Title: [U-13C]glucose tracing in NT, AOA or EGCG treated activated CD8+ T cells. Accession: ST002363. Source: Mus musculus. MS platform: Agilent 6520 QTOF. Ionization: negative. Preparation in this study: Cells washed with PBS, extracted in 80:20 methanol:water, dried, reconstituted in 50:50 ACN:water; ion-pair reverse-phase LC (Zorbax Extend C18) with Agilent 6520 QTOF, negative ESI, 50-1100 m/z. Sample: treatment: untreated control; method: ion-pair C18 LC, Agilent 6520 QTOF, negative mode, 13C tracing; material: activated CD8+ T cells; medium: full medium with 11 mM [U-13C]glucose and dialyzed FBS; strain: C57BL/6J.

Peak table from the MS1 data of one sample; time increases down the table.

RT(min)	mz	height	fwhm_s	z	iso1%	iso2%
8.32	289.943	1.7e3	8	-	-	-
8.32	574.864	1.5e3	7	-	-	-
8.32	516.893	1.3e3	3	-	-	-
8.32	192.938	1.9e3	9	-	-	-
8.32	503.916	1.8e3	3	-	-	-
8.32	460.891	1.3e3	10	-	-	-
8.33	341.947	2.6e3	8	-	-	-
8.33	408.927	1.4e3	3	-	-	-
8.34	178.977	1.9e3	11	-	-	-
8.34	306.915	1.7e3	2	-	-	-
8.34	516.897	1.4e3	7	-	-	-
8.34	264.928	4.0e3	5	-	-	-
8.34	392.910	3.6e3	6	1	38	42
8.34	501.920	3.2e3	7	-	-	-
8.34	506.888	1.8e3	8	-	-	-
8.34	324.940	3.6e3	10	-	-	-
8.35	391.922	1.8e3	9	-	-	-
8.35	280.925	1.6e3	9	-	-	-
8.35	356.908	1.3e3	8	-	-	-
8.36	392.912	3.1e3	5	-	-	-
8.36	263.931	2.0e3	8	-	-	-
8.36	346.904	1.5e3	5	-	-	-
8.36	150.947	1.3e3	5	-	-	-
8.37	148.949	2.7e3	10	-	-	-
8.38	955.972	3.3e3	12	-	-	-
8.39	170.870	2.3e3	11	-	-	-
8.41	346.908	1.3e3	3	-	-	-
8.42	180.899	1.9e3	6	-	-	-
8.42	164.947	2.7e3	3	-	-	-
8.42	280.933	1.7e3	3	-	-	-
8.42	172.867	1.4e3	6	-	-	-
8.43	126.881	1.9e3	6	-	-	-
8.43	306.911	1.7e3	6	-	-	-
8.43	136.909	2.0e3	5	-	-	-
8.43	354.892	1.8e3	3	-	-	-
8.43	160.842	1.5e3	5	-	-	-
8.44	102.949	1.9e3	6	-	-	-
8.44	196.894	1.5e3	4	-	-	-
8.44	240.911	2.4e3	4	-	-	-
8.45	545.070	1.4e3	4	-	-	-
8.45	549.084	1.3e3	5	-	-	-
8.46	189.931	3.7e3	1	-	-	-
8.46	248.964	3.6e3	22	-	-	-
8.46	145.941	2.7e3	2	-	-	-
8.46	303.910	1.6e3	1	-	-	-
8.46	338.919	1.4e3	1	-	-	-
8.47	319.889	4.3e3	2	-	-	-
8.48	449.846	2.2e3	2	-	-	-
8.48	424.856	1.5e3	2	-	-	-
8.48	548.850	2.5e3	22	-	-	-
8.49	420.891	1.3e3	12	-	-	-
8.49	282.937	1.8e3	5	-	-	-
8.49	763.997	1.4e3	8	1	52	-
8.49	412.893	1.4e3	3	-	-	-
8.50	436.872	2.2e3	20	-	-	-
8.51	438.862	3.5e3	22	1	16	-
8.51	629.808	2.1e3	7	-	-	-
8.51	566.830	2.0e3	17	-	-	-
8.51	634.038	1.6e3	13	-	-	-
8.51	256.952	1.5e3	8	-	-	-
8.51	484.853	2.9e3	19	-	-	-
8.51	554.808	1.4e3	20	-	-	-
8.52	308.908	3.8e3	19	-	-	-
8.52	176.959	2.5e3	37	-	-	-
8.52	668.784	2.2e3	22	-	-	-
8.52	762.773	2.0e3	20	-	-	-
8.52	784.711	1.3e3	4	-	-	-
8.52	824.745	4.2e3	15	-	-	-
8.52	520.815	1.4e3	18	-	-	-
8.53	698.779	1.3e3	17	-	-	-
8.53	435.874	3.4e3	21	-	-	-
8.53	544.810	1.4e3	12	-	-	-
8.54	632.816	4.0e3	22	-	-	-
8.54	306.917	3.0e3	12	-	-	-
8.54	678.808	1.3e3	7	-	-	-
8.55	408.872	1.6e3	6	-	-	-
8.55	565.832	2.3e3	19	-	-	-
8.55	479.832	1.4e3	13	-	-	-
8.56	954.704	1.4e3	12	-	-	-
8.57	568.813	3.9e3	22	-	-	-
8.57	570.804	3.1e3	22	-	-	-
8.57	455.833	1.8e3	10	-	-	-
8.57	538.828	1.8e3	18	-	-	-
8.58	294.889	2.6e3	8	-	-	-
8.58	654.750	1.9e3	22	-	-	-
8.58	524.792	1.8e3	13	-	-	-
8.61	278.911	1.5e3	22	-	-	-
8.61	508.823	1.5e3	12	-	-	-
8.62	164.929	3.5e3	43	-	-	-
8.62	408.871	1.8e3	19	-	-	-
8.62	414.858	1.3e3	11	-	-	-
8.62	424.850	2.0e3	28	-	-	-
8.65	175.959	4.2e3	29	-	-	-
8.66	414.861	1.3e3	3	-	-	-
8.68	208.917	3.8e3	41	-	-	-
8.69	450.843	3.5e3	35	1	20	-
8.69	455.835	1.7e3	9	-	-	-
8.70	306.919	2.6e3	3	-	-	-
8.70	294.890	2.5e3	22	-	-	-
8.70	290.935	1.3e3	15	-	-	-
8.71	180.909	1.6e3	9	-	-	-
8.71	524.797	1.4e3	3	-	-	-
8.72	580.801	2.1e3	27	-	-	-
8.77	274.960	1.4e3	12	-	-	-
8.77	538.830	1.4e3	13	-	-	-
8.79	508.826	1.3e3	6	-	-	-
8.81	484.854	2.3e3	12	-	-	-
8.82	963.412	1.4e3	4	-	-	-
8.82	242.944	4.0e3	73	-	-	-
8.82	378.868	1.3e3	5	-	-	-
8.83	619.116	1.8e3	17	-	-	-
8.84	565.831	1.3e3	6	-	-	-
8.86	306.919	2.2e3	10	-	-	-
8.86	278.912	1.4e3	2	-	-	-
8.88	424.848	1.5e3	2	-	-	-
8.88	204.962	1.3e3	4	-	-	-
8.89	180.908	1.5e3	7	-	-	-
8.90	102.950	1.4e3	10	-	-	-
8.91	308.920	1.8e3	2	-	-	-
8.92	305.917	2.1e3	12	-	-	-
8.92	306.927	1.9e3	15	-	-	-
8.93	182.985	1.3e3	2	-	-	-
8.95	288.933	3.2e3	11	-	-	-
8.95	308.924	1.4e3	1	-	-	-
8.96	418.886	1.9e3	6	-	-	-
8.97	248.903	1.3e3	10	-	-	-
8.99	310.883	3.5e3	3	-	-	-
9.00	576.083	2.4e3	16	-	-	-
9.01	294.896	1.4e3	12	-	-	-
9.03	280.938	2.3e3	8	-	-	-
9.03	180.905	1.3e3	4	-	-	-
9.04	412.894	2.4e3	30	-	-	-
9.05	240.912	1.3e3	5	-	-	-
9.06	418.881	1.5e3	12	-	-	-
9.08	248.905	1.5e3	5	-	-	-
9.08	308.935	1.5e3	3	-	-	-
9.13	310.928	1.5e3	4	-	-	-
9.15	254.940	1.4e3	11	-	-	-
9.17	208.917	1.9e3	15	-	-	-
9.19	204.957	3.9e3	50	-	-	-
9.20	176.959	1.3e3	6	-	-	-
9.21	308.938	1.4e3	5	-	-	-
9.22	286.915	1.6e3	14	-	-	-
9.23	116.928	2.6e3	89	-	-	-
9.26	310.929	1.5e3	7	-	-	-
9.27	626.265	1.9e3	4	1	33	-
9.27	237.896	1.4e3	3	-	-	-
9.29	126.979	1.3e3	22	-	-	-
9.29	102.950	1.3e3	21	-	-	-
9.29	240.910	1.3e3	1	-	-	-
9.35	222.964	2.0e3	17	-	-	-
9.35	182.982	1.3e3	14	-	-	-
9.37	186.938	2.5e3	66	-	-	-
9.38	553.976	2.6e3	46	-	-	-
9.40	231.955	1.3e3	18	-	-	-
9.41	310.931	1.4e3	9	-	-	-
9.41	240.911	1.3e3	5	-	-	-
9.42	547.956	1.9e3	53	-	-	-
9.43	563.921	1.9e3	13	1	54	-
9.44	554.977	1.9e3	34	-	-	-
9.46	128.974	2.6e3	29	-	-	-
9.46	529.948	1.6e3	50	-	-	-
9.46	308.936	1.4e3	4	-	-	-
9.46	181.979	1.4e3	3	-	-	-
9.48	240.911	1.5e3	3	-	-	-
9.50	308.940	1.5e3	17	-	-	-
9.52	222.965	1.8e3	33	-	-	-
9.53	306.933	1.3e3	6	-	-	-
9.53	184.949	1.9e3	29	-	-	-
9.54	240.950	1.3e3	6	-	-	-
9.55	226.923	1.5e3	3	-	-	-
9.55	564.919	1.4e3	18	-	-	-
9.59	563.920	2.2e3	33	-	-	-
9.60	240.949	1.5e3	5	-	-	-
9.60	254.938	1.3e3	7	-	-	-
9.61	280.938	2.7e3	81	-	-	-
9.62	306.936	1.6e3	25	-	-	-
9.62	554.981	1.4e3	2	-	-	-
9.62	222.966	1.5e3	3	-	-	-
9.65	308.937	1.7e3	13	-	-	-
9.66	242.945	2.5e3	3	-	-	-
9.66	554.976	1.6e3	7	-	-	-
9.66	310.933	1.4e3	6	-	-	-
9.67	214.953	1.4e3	39	-	-	-
9.68	240.909	1.6e3	2	-	-	-
9.70	320.890	1.6e3	34	-	-	-
9.70	226.926	1.6e3	10	-	-	-
9.71	240.940	1.5e3	3	-	-	-
9.75	320.886	1.7e3	2	-	-	-
9.75	226.930	1.3e3	2	-	-	-
9.78	212.944	1.4e3	6	-	-	-
9.80	240.909	1.6e3	7	-	-	-
9.80	324.934	1.3e3	3	-	-	-
9.81	554.976	1.5e3	15	-	-	-
9.81	182.984	1.4e3	5	-	-	-
9.82	228.959	1.7e3	1	-	-	-
9.85	308.936	1.6e3	6	-	-	-
9.86	226.922	1.3e3	3	-	-	-
9.90	242.945	2.5e3	40	-	-	-
9.91	308.933	1.4e3	1	-	-	-
